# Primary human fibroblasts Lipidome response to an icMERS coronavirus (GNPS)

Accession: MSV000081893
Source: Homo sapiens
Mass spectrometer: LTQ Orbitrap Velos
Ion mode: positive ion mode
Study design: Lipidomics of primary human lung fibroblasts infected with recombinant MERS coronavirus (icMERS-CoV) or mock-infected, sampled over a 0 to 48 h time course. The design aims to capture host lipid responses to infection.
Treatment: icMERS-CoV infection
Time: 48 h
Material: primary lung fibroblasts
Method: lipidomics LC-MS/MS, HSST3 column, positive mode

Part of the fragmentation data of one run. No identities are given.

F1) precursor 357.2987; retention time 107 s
peak_mz, Abundance
355.0727, 1045
323.0172, 1770
316.9947, 938
312.9968, 969
288.8068, 1074
288.0114, 1497
287.0059, 9999
286.0095, 2011
285.0086, 3158
209.0787, 1916
123.0414, 1267
115.0390, 4303
112.0083, 1105
103.9502, 943

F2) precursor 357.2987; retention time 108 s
peak_mz, Abundance
341.1627, 1678
340.2793, 2462
339.1774, 7524
311.2666, 2095
298.1313, 1085
297.0906, 3010
283.1364, 1631
269.0980, 1396
267.1352, 1036
245.1762, 9999
227.1981, 2193
133.0591, 2610
115.0351, 4641
113.1096, 1498

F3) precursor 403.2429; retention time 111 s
peak_mz, Abundance
386.1930, 7436
385.1884, 9999
367.4351, 1977
360.1899, 1719
359.3483, 1864
344.1460, 1914
343.1524, 4152
340.2899, 1732
329.3142, 3564
319.2546, 1748
305.1477, 1686
283.3536, 2663
271.2776, 2241
255.2760, 1608

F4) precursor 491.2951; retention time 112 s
peak_mz, Abundance
474.2831, 2134
473.3217, 9999
469.9117, 1060
463.1375, 1063
456.2737, 1804
455.3327, 1285
451.0644, 1156
448.3402, 2815
431.2520, 3254
404.1725, 900
403.0551, 4467
363.2856, 988
289.3387, 1196
285.2408, 899

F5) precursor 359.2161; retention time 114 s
peak_mz, Abundance
343.0852, 2095
342.2389, 9560
341.1494, 9999
331.1773, 1803
323.2703, 3964
317.3037, 1777
315.2352, 3210
314.0829, 4360
311.1006, 2507
298.9550, 8925
285.2559, 1786
271.1765, 3198
269.2452, 1605
260.9702, 1661

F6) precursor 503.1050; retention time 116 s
peak_mz, Abundance
486.2617, 1125
485.2511, 3252
484.5636, 641
459.1290, 689
445.1158, 635
443.0341, 1402
441.0386, 630
415.1652, 4970
404.9326, 900
373.2526, 581
342.3437, 602
341.0602, 1678
281.0266, 9999
221.0912, 1500

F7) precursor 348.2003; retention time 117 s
peak_mz, Abundance
331.1605, 9999
330.2346, 5214
313.1675, 2942
304.8332, 973
303.8193, 1075
301.2759, 695
289.0528, 1094
285.1834, 1302
275.0613, 871
271.3058, 911
267.0538, 1471
169.1900, 660
136.0440, 853
113.0967, 649

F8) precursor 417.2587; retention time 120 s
peak_mz, Abundance
400.2985, 3571
399.2913, 9999
382.4406, 954
381.2931, 1000
374.0694, 1699
373.0738, 1777
359.2210, 1523
357.1483, 1063
355.3900, 2008
354.3071, 1063
345.1587, 969
329.1396, 1120
288.2778, 1193
245.1390, 1057

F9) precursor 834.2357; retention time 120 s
peak_mz, Abundance
417.0335, 1299
416.0341, 1215
415.0342, 1717
361.0272, 1228
359.0280, 2398
357.0667, 7406
356.0703, 4170
355.0699, 9999
301.0589, 1494
299.0607, 3598
281.0513, 1727
239.0949, 2196
221.0836, 3864
149.0443, 1404

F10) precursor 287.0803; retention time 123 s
peak_mz, Abundance
269.1399, 7431
245.1945, 544
243.1363, 1016
241.1247, 1222
231.2264, 608
229.1624, 795
226.9200, 1932
225.0127, 1926
213.1644, 682
201.1330, 778
189.0625, 965
187.0124, 590
177.0425, 9999
137.1044, 625

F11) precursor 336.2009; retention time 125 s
peak_mz, Abundance
319.1893, 9999
318.2065, 7558
308.1091, 929
301.2661, 4477
300.3381, 918
293.1822, 1182
291.1212, 934
278.1313, 4040
276.2713, 1428
273.2509, 1903
245.1989, 838
170.1951, 925
125.1665, 782
114.9957, 1402

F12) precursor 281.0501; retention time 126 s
peak_mz, Abundance
281.0508, 9999
263.1997, 187
263.1623, 326
263.1259, 497
263.0871, 155
254.9404, 231
235.1336, 204
221.1168, 282
193.1218, 245
193.0867, 194
123.0800, 475
111.0808, 163
111.0447, 200
109.1008, 233

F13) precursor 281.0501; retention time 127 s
peak_mz, Abundance
263.1455, 9999
262.2891, 522
245.2113, 1153
239.1780, 531
235.2636, 947
223.2238, 723
221.1010, 908
217.1890, 464
207.0563, 717
195.1303, 350
193.2007, 533
169.1639, 622
137.1108, 346
123.0718, 384

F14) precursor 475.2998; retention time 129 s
peak_mz, Abundance
458.3044, 6127
457.2401, 9999
453.7447, 867
440.3760, 1393
431.2090, 1337
417.1981, 1404
415.3516, 4260
396.3813, 1011
391.2660, 831
387.3216, 1161
377.3300, 987
357.3174, 1070
341.1724, 950
267.1978, 1021

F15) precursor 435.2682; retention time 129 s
peak_mz, Abundance
322.9166, 740
212.9466, 1351
210.9497, 3842
208.9527, 1293
98.9842, 9999

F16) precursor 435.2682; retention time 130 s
peak_mz, Abundance
418.4550, 826
417.3094, 3154
407.7295, 445
400.3916, 405
391.2629, 640
377.3183, 659
375.1573, 1389
347.3278, 511
324.9639, 3376
323.9054, 823
322.9679, 9999
320.9911, 3659
211.0919, 1210
208.9236, 780

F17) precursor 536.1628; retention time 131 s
peak_mz, Abundance
503.1057, 245
415.0361, 4245
359.0282, 1654
344.9760, 2059
341.0172, 711
326.9649, 404
299.0615, 9999
281.0508, 5414
239.0946, 635
225.0425, 348
223.0632, 871
221.0839, 958
167.0553, 1614
149.0447, 4687

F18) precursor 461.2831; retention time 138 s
peak_mz, Abundance
444.4131, 9999
430.9234, 3032
426.3109, 5942
415.3471, 1714
397.2838, 1970
387.3116, 1454
385.2514, 1864
374.3534, 1927
373.2958, 1439
277.0675, 2492
215.1705, 1500
214.1748, 3174
141.0507, 1815
123.0946, 2297

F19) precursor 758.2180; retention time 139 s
peak_mz, Abundance
503.1064, 1833
429.0885, 3413
415.0362, 5654
359.0284, 6669
355.0696, 4880
344.9755, 963
341.0175, 2446
299.0616, 9999
281.0510, 4953
239.0944, 2154
225.0427, 1958
221.0840, 3112
167.0553, 1448
149.0448, 4155

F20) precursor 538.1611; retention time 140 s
peak_mz, Abundance
417.0343, 6923
361.0259, 2040
346.9734, 2959
344.9760, 1146
301.0586, 9999
300.0617, 4145
299.0614, 8310
283.0481, 5483
282.0516, 2097
281.0507, 3674
221.0837, 1064
167.0553, 2517
151.0415, 2287
149.0447, 7787

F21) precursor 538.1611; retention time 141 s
peak_mz, Abundance
522.0356, 243
521.2006, 9999
520.3657, 415
505.1369, 4106
283.0103, 1280
282.1066, 401
281.0528, 842

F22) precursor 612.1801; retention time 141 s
peak_mz, Abundance
417.0345, 1229
402.9831, 778
357.0674, 9999
356.0701, 3820
355.0698, 6244
301.0587, 1173
299.0612, 1382
287.0067, 1002
285.0095, 1334
281.0511, 887
239.0948, 1395
223.0806, 905
221.0842, 2251
149.0449, 1572

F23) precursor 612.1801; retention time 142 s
peak_mz, Abundance
595.2417, 532
594.6321, 306
579.2308, 985
417.0464, 262
373.1972, 558
371.1946, 241
357.9336, 225
357.0821, 9999
356.1115, 3357
355.0983, 5561
283.0399, 313
281.0397, 291
223.1511, 266
221.1842, 347

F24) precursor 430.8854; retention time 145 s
peak_mz, Abundance
413.2113, 455
343.0585, 2390
342.1219, 879
341.0166, 878
321.9847, 248
320.9321, 9999
318.9722, 4885
210.9903, 536
209.0146, 651

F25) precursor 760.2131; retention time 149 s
peak_mz, Abundance
431.0865, 2849
417.0340, 4904
415.0361, 4211
361.0249, 4133
359.0272, 4262
357.0677, 3264
355.0692, 3930
341.0167, 2568
301.0585, 4531
300.0620, 3879
299.0612, 9999
281.0508, 5258
221.0838, 3376
149.0447, 7870

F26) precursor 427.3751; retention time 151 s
peak_mz, Abundance
410.3275, 406
409.3987, 851
315.2816, 6928
297.3224, 1510
287.2590, 2966
269.2349, 9999
203.1754, 819
185.1538, 3361
129.0300, 1791

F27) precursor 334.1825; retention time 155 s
peak_mz, Abundance
317.1070, 9999
316.2229, 5488
299.2091, 2334
289.3462, 924
271.1223, 1463
257.2805, 1913
171.0748, 1733
169.1327, 1445
149.0349, 1456
141.0505, 1017
115.1090, 1581
113.0952, 1495
100.9638, 1315
97.0830, 1512

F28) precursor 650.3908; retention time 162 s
peak_mz, Abundance
642.5336, 488
641.9252, 2284
633.4993, 9999
632.6051, 1116
618.9590, 209
618.1410, 269
615.4548, 921

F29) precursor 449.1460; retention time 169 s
peak_mz, Abundance
449.1490, 2529
393.0862, 9999
337.0234, 3510
260.9922, 694

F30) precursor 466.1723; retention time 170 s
peak_mz, Abundance
457.8391, 573
457.2112, 1149
450.1353, 257
449.2318, 9999
448.4648, 1493
447.4469, 352
421.3226, 348
410.1388, 475
409.1702, 959

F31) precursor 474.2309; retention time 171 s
peak_mz, Abundance
465.8291, 3235
457.2974, 6308
456.3672, 3059
439.2905, 1644
429.2656, 2225
428.3820, 615
411.3011, 2367
393.2632, 1037
342.3261, 893
298.2220, 889
260.1054, 9999
216.7659, 945
216.1076, 9789
123.0870, 742

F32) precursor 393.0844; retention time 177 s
peak_mz, Abundance
384.4615, 2114
376.3305, 749
375.2964, 5180
374.3335, 984
361.2212, 583
357.3366, 607
349.2784, 254
347.3403, 435
337.0608, 9999
333.2635, 646
330.3718, 261
305.2627, 284
293.2576, 334
281.1844, 249

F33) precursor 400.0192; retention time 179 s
peak_mz, Abundance
368.9811, 610
350.9679, 2164
337.1643, 543
336.9518, 2751
332.9577, 6225
318.9420, 9999
304.9256, 496
200.1287, 373
160.0968, 493
136.0617, 6733
133.0856, 1387
129.0544, 419
111.0443, 603
97.0646, 423

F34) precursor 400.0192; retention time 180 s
peak_mz, Abundance
391.8828, 1943
391.0565, 9999
384.2246, 282
383.1595, 8661
382.4637, 3708
381.3152, 1159
368.0190, 4140
365.0443, 9779
355.2673, 1501
351.0011, 5053
337.2509, 733
323.1771, 324
299.2199, 504
255.2094, 1097

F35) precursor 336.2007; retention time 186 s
peak_mz, Abundance
319.1391, 9999
318.2701, 7841
305.0356, 2673
301.2827, 2893
300.3509, 1221
291.1643, 921
251.2312, 1612
222.2558, 1045
201.1280, 1201
169.1229, 2418
155.1589, 944
123.1339, 1405
115.1062, 1218
101.0998, 1001

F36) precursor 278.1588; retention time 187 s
peak_mz, Abundance
263.9684, 1948
260.1647, 1201
245.9700, 2214
214.1405, 2514
196.0336, 3853
195.1314, 793
185.1038, 834
174.1488, 9999
168.1470, 885
164.1066, 2689
126.0085, 780
123.0419, 1724
106.9650, 807

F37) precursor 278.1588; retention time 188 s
peak_mz, Abundance
261.1932, 1174
260.2097, 9999
246.1899, 1243
243.1600, 1760
234.1923, 1387
222.1341, 1391
221.1552, 1068
218.1991, 1012
215.1943, 908
214.2175, 2579
196.0786, 1721
178.1439, 868
164.1103, 933
123.1323, 980

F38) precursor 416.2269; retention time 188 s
peak_mz, Abundance
399.2313, 6324
381.2204, 1103
342.2575, 1399
335.0916, 906
334.1678, 1472
284.2586, 904
283.1375, 1699
268.9823, 9999
255.1796, 1559
253.1440, 1223
216.0385, 1449
210.0952, 909
209.0954, 1811
195.2217, 920

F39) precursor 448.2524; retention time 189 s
peak_mz, Abundance
430.2231, 3921
430.1017, 6788
391.2841, 3846
388.2083, 3734
284.1132, 5213
283.9674, 9999
233.0418, 3740
182.2094, 3740
131.0702, 4218
120.0041, 3718
115.0758, 6358
104.9923, 6717
99.0443, 4312
97.0645, 6725

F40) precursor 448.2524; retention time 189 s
peak_mz, Abundance
440.0331, 6325
439.3111, 9999
432.2097, 8912
431.2815, 4638
430.2897, 4181
389.2842, 1632
388.1873, 3101
367.0027, 3015
366.0925, 7628
365.2305, 1787
318.2153, 1725
285.1017, 6177
284.0583, 3194
283.0808, 1645

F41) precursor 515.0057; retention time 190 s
peak_mz, Abundance
268.9984, 5136
186.9952, 9999
104.9924, 3388

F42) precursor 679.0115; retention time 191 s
peak_mz, Abundance
268.9983, 9999
186.9951, 4355
104.9923, 1080

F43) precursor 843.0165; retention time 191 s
peak_mz, Abundance
761.1316, 4309
679.0726, 9999
597.0732, 828
515.0912, 2466

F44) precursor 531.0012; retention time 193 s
peak_mz, Abundance
268.9985, 2226
226.9877, 9999
203.0649, 283
202.9689, 541
186.9953, 3144
144.9847, 2558
120.9663, 241
104.9924, 1468

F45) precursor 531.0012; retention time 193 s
peak_mz, Abundance
487.0985, 9999
473.0749, 3745
449.0525, 1030
367.1092, 284

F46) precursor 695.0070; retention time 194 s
peak_mz, Abundance
390.9950, 881
308.9908, 984
284.9728, 857
268.9982, 5600
226.9875, 9999
203.0642, 217
202.9691, 418
186.9952, 1741
144.9846, 668
104.9925, 449

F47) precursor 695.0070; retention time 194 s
peak_mz, Abundance
677.6349, 312
651.7318, 360
651.0681, 9999
649.5121, 245
637.0678, 4826
613.0911, 831
531.1082, 2273
487.1210, 281

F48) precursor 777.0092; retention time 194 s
peak_mz, Abundance
759.1273, 430
755.2589, 392
754.5170, 433
747.7307, 394
733.2117, 9999
732.2560, 984
731.3431, 360
719.0607, 5322
717.2567, 873
701.1759, 514
695.1520, 1200
647.5552, 316
613.0774, 2120
569.1615, 393

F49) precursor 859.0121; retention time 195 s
peak_mz, Abundance
841.7592, 4816
840.7604, 1449
837.3821, 1199
816.1646, 1484
815.1892, 9999
800.8632, 4353
783.0646, 1501
777.4961, 2881
729.6796, 1628
651.1268, 1722
599.5785, 1446
519.4539, 1157
481.3584, 1811
365.3286, 1144

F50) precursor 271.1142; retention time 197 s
peak_mz, Abundance
271.1144, 8749
197.0782, 6474
183.0646, 268
179.0680, 371
140.1436, 516
139.0729, 233
137.0573, 1224
128.9535, 9999
125.0211, 945
123.0417, 2055
106.9967, 690
104.9923, 1237

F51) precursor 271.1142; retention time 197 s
peak_mz, Abundance
271.1151, 438
254.2710, 565
253.1976, 2846
239.1312, 759
226.1383, 397
197.1136, 9999
189.1233, 1847
181.0853, 475
179.1148, 862
140.1485, 668
137.0838, 3449
125.0479, 768
123.0498, 1925
83.0655, 529

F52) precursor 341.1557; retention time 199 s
peak_mz, Abundance
323.3150, 7992
309.2999, 1302
305.3441, 1780
297.0587, 1730
281.1931, 2210
267.2426, 7353
263.2537, 2566
253.2222, 2739
235.1338, 2246
223.2629, 2003
211.1391, 2008
209.1770, 9999
193.1472, 4462
183.0388, 1405

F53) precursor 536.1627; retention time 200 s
peak_mz, Abundance
415.0360, 4257
359.0283, 1670
355.0701, 275
344.9759, 2051
341.0177, 687
326.9649, 414
299.0615, 9999
281.0509, 5624
239.0944, 544
225.0426, 310
223.0633, 877
221.0840, 920
167.0553, 1705
149.0447, 4702

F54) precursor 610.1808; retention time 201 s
peak_mz, Abundance
418.9945, 828
415.0358, 1011
400.9842, 1022
355.0695, 9999
344.9756, 538
299.0615, 2245
285.0093, 2817
281.0508, 1197
266.9985, 268
239.0944, 1651
225.0423, 241
221.0839, 2494
167.0552, 530
149.0447, 1634

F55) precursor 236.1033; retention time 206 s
peak_mz, Abundance
219.9377, 553
219.1276, 9999
218.2545, 2357
208.1925, 289
194.2216, 679
180.2122, 248
175.1718, 366
162.1443, 227
159.1804, 523
150.1763, 281

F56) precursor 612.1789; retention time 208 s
peak_mz, Abundance
417.0343, 1170
402.9825, 772
357.0674, 9999
356.0703, 3598
355.0696, 5468
301.0584, 1269
299.0618, 1339
287.0071, 837
285.0097, 888
281.0504, 635
239.0943, 1255
223.0805, 748
221.0841, 1922
149.0447, 1396

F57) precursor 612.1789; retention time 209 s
peak_mz, Abundance
595.1854, 528
579.1968, 895
373.1140, 742
371.1544, 424
357.7732, 254
357.0840, 9999
356.0934, 3457
355.0778, 5751
283.0622, 308
281.0233, 475
221.0273, 528

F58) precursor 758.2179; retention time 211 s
peak_mz, Abundance
503.1052, 1360
429.0883, 3493
415.0360, 5849
359.0282, 6352
355.0693, 4834
341.0173, 2566
299.0613, 9999
285.0096, 761
281.0508, 5483
239.0942, 1961
225.0425, 2160
221.0838, 2890
167.0552, 1473
149.0446, 4362

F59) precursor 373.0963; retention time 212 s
peak_mz, Abundance
357.0673, 926
301.0571, 1025
295.9812, 289
287.0063, 9999
286.0084, 1065
285.0091, 2514
268.9948, 741
161.9986, 228
152.9952, 493
151.0422, 313
149.1529, 253
149.0454, 410
128.0299, 229
111.0439, 392

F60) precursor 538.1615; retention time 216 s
peak_mz, Abundance
417.0345, 7616
416.0357, 1354
361.0260, 2036
346.9739, 2744
301.0588, 9999
300.0618, 3967
299.0615, 7924
283.0481, 4704
282.0511, 2259
281.0510, 4394
221.0841, 1214
167.0553, 2534
151.0415, 1809
149.0447, 7592

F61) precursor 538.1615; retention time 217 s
peak_mz, Abundance
521.2020, 9999
520.3384, 667
505.1953, 3774
504.2922, 248
283.0717, 1035
282.1190, 413
281.0562, 687

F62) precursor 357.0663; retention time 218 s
peak_mz, Abundance
348.6951, 9999
340.2271, 1073
339.1684, 2280
338.2477, 1598
313.1675, 1484
269.0346, 3098
268.0121, 1601
266.9069, 826
245.1449, 1102
239.1693, 545
198.0256, 6425
182.0647, 1415
181.0670, 809
133.0918, 662

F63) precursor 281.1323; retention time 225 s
peak_mz, Abundance
264.2009, 1102
263.1623, 9999
249.2902, 3100
245.2334, 1433
235.1729, 1678
223.2610, 3108
220.9397, 1426
211.1765, 583
193.1599, 691
175.0482, 770
167.2057, 568
165.1797, 775
143.1650, 839
123.1467, 673

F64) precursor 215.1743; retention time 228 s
peak_mz, Abundance
197.2015, 4875
187.2397, 926
185.2105, 1627
182.1843, 2856
181.2246, 2868
159.1460, 1210
157.1734, 1501
156.1536, 9203
155.1516, 2656
138.1259, 5746
123.0729, 5297
116.1406, 1634
97.1090, 7685
74.1044, 9999

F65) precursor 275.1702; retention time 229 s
peak_mz, Abundance
242.9721, 5384
240.1311, 9999
222.1213, 3947
215.0482, 2259
212.1348, 4606
194.1257, 6321
128.9539, 5762
106.9663, 2928
102.0702, 2526

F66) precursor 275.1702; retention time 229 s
peak_mz, Abundance
259.0438, 321
258.1409, 9999
257.1552, 3542
247.3065, 257
243.2009, 539
240.1614, 1753
239.2961, 481
233.2095, 477
229.2198, 523
217.2142, 464
215.1786, 250
212.9273, 207
197.1192, 367
194.2298, 302

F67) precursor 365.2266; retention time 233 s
peak_mz, Abundance
348.3096, 1265
347.3307, 9999
336.2796, 1285
333.0752, 2917
319.2639, 1059
308.2221, 679
307.3530, 2761
305.2096, 2981
291.3120, 1214
263.2595, 832
227.1352, 1301
202.9028, 738
195.0187, 850
165.1684, 652

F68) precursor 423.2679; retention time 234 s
peak_mz, Abundance
414.9009, 9999
406.3682, 2252
405.2633, 9936
391.4577, 1327
387.3023, 1084
365.4420, 2683
363.2068, 2951
349.3220, 1780
347.3963, 1844
339.8482, 1230
325.3818, 1233
323.2975, 1350
303.2639, 1470
287.2633, 1040

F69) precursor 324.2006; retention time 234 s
peak_mz, Abundance
309.2100, 1508
307.1831, 4425
306.1645, 9999
293.1237, 7146
292.1821, 1583
282.2056, 1075
267.0669, 2677
264.1538, 1767
254.2480, 1108
210.1908, 1014
194.1728, 2012
193.0686, 1053
180.1434, 1490
140.1804, 1165

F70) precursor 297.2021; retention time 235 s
peak_mz, Abundance
280.0475, 208
279.1786, 1374
265.2070, 748
261.1659, 228
251.1361, 238
239.1475, 289
237.2067, 307
227.7649, 496
227.0703, 9999
223.1363, 301
209.1008, 474
195.0980, 1304

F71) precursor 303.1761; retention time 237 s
peak_mz, Abundance
303.1768, 9999
278.8564, 212
263.7638, 187
243.1319, 457
231.1330, 619
197.0783, 327
196.1976, 232
155.0674, 885
139.0732, 224
137.0570, 414
95.9561, 186

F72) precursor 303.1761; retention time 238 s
peak_mz, Abundance
288.2570, 871
286.1416, 5175
285.1701, 9389
271.1413, 9999
268.2480, 1621
257.2940, 3318
244.2792, 859
239.1175, 1033
229.1144, 1282
213.1870, 904
173.1055, 843
151.1266, 1516
137.0204, 1357
133.0646, 918

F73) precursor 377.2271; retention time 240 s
peak_mz, Abundance
332.1867, 3648
326.3594, 4574
307.9435, 4887
295.0928, 4186
251.1601, 7178
251.0965, 3599
195.0978, 5056
181.0826, 5229
165.0883, 9999
162.1106, 3844
133.0484, 3495
106.9598, 5642

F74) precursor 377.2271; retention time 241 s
peak_mz, Abundance
368.8381, 6263
360.3834, 2854
359.2509, 9999
345.2709, 3229
342.3699, 1357
341.2000, 1792
321.0699, 1436
317.2647, 2222
251.0916, 2353
247.1620, 2021
239.1338, 1727
235.2222, 1385
229.1599, 1331
211.1078, 1407

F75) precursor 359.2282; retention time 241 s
peak_mz, Abundance
285.1307, 3005
271.1525, 970
271.1145, 4148
255.1203, 1072
239.0892, 752
211.0941, 5541
197.1140, 926
197.0783, 6142
181.0840, 882
179.0674, 1351
165.0527, 818
143.1179, 4694
137.0574, 4826
123.0417, 9999

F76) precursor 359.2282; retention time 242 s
peak_mz, Abundance
342.2705, 1247
341.2611, 1581
327.2527, 878
285.2348, 2069
271.1915, 3022
255.2036, 673
239.2172, 347
227.2077, 397
211.0411, 1431
197.1379, 1005
179.1857, 562
143.1494, 9999
137.0819, 931
123.0543, 1338

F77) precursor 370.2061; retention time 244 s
peak_mz, Abundance
354.1041, 223
353.1994, 9999
352.1349, 427
265.1387, 2153
221.0452, 581
177.0808, 1514
132.9968, 590
89.0669, 373

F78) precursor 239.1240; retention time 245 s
peak_mz, Abundance
222.1481, 264
221.1715, 1633
209.1824, 2325
207.1732, 352
203.2492, 211
193.1702, 288
181.1538, 208
179.1928, 215
163.0835, 9999
133.0822, 244

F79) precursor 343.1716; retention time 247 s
peak_mz, Abundance
343.1736, 9999
269.1360, 1429
255.1578, 714
255.1202, 7006
237.1092, 381
211.0941, 2467
197.0783, 893
196.1031, 518
195.0990, 1999
183.0627, 2127
181.0835, 2303
138.0652, 583
137.0573, 1476
123.0417, 3701

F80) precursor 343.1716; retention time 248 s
peak_mz, Abundance
343.1694, 810
325.2172, 1246
283.2003, 765
273.1357, 718
272.1598, 867
269.1293, 3073
255.0969, 9999
211.0249, 3337
197.0280, 1492
195.0456, 2037
183.0236, 1636
181.0342, 1506
137.0526, 1300
122.9513, 1712

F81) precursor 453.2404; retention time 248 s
peak_mz, Abundance
271.1514, 1333
241.1404, 250
239.1250, 3181
227.1250, 3601
207.0990, 411
197.1144, 711
195.0987, 9999
183.0988, 834
165.0883, 1769
163.0727, 1330
153.0883, 452
151.0727, 7050

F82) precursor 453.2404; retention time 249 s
peak_mz, Abundance
444.4286, 1514
435.3358, 603
421.2992, 9999
393.2430, 219
389.1943, 911
315.1952, 969
271.1168, 5195
241.1634, 365
239.1109, 1448
227.1442, 3386
195.0865, 2346
165.1344, 249
151.0923, 419

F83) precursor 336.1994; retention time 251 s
peak_mz, Abundance
319.2167, 9999
318.2397, 4865
301.2303, 3925
300.2198, 604
261.0820, 1793
251.2134, 1329
243.2562, 827
201.1068, 1362
173.1619, 763
169.1966, 856
141.0712, 678
123.1413, 1944
101.0877, 1102
97.1345, 640

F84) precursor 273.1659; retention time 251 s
peak_mz, Abundance
256.2262, 6402
255.1901, 9985
243.2317, 1332
241.2313, 1961
215.1695, 1991
203.1860, 618
197.1536, 9080
196.1934, 6426
195.1458, 9999
183.1233, 588
169.0915, 638
156.1780, 1322
139.8372, 2378
138.8878, 738

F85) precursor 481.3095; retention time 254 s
peak_mz, Abundance
472.8416, 8515
464.3152, 2246
463.3146, 5727
449.2813, 1797
423.2575, 5976
421.3041, 1749
405.3037, 8232
404.6775, 1553
393.3446, 1520
387.1980, 9999
369.1772, 8500
353.2700, 1952
181.1258, 1481
157.0220, 2881

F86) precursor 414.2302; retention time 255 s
peak_mz, Abundance
398.1886, 343
397.2747, 9999
396.3959, 511
353.2321, 349
329.2099, 329
309.1519, 1726
265.1163, 756
221.0930, 1344
177.1088, 586
133.0238, 965

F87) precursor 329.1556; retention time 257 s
peak_mz, Abundance
311.1965, 548
269.2239, 1330
255.1306, 9999
253.0518, 462
239.1247, 607
197.0721, 4760
195.0747, 1846
183.1044, 2651
181.0930, 1927
165.1357, 341
139.0488, 460
138.1562, 342
137.0157, 2993
123.0321, 939

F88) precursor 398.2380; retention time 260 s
peak_mz, Abundance
381.3083, 8393
380.2104, 9999
366.3019, 2898
363.2597, 5517
340.2471, 1866
338.2929, 2347
329.1461, 3581
325.1570, 1688
324.1678, 2505
311.3239, 2795
295.2187, 1972
267.1161, 4050
251.1432, 2820
195.1643, 2397

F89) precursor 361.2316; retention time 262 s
peak_mz, Abundance
344.2380, 3403
343.2798, 9999
329.2769, 4389
315.2323, 1838
287.1546, 3728
271.2672, 1925
269.2008, 3442
255.1240, 4204
229.1508, 4257
212.9977, 2195
211.0837, 2226
195.1857, 2274
181.1104, 1897
155.0223, 4116

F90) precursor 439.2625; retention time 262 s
peak_mz, Abundance
422.2742, 1456
421.3422, 9999
409.3094, 1651
407.3214, 2114
381.3120, 2712
379.2618, 6742
365.3406, 2553
363.3893, 2251
351.3202, 2876
325.0255, 1958
321.2691, 1499
307.2519, 1902
251.2232, 1433
193.1419, 1455

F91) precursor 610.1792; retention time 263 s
peak_mz, Abundance
418.9950, 771
415.0362, 1003
400.9846, 1094
355.0698, 9999
344.9760, 568
299.0617, 2269
285.0095, 3166
281.0510, 1153
266.9987, 298
239.0946, 1654
225.0434, 250
221.0841, 2536
167.0553, 514
149.0448, 1750
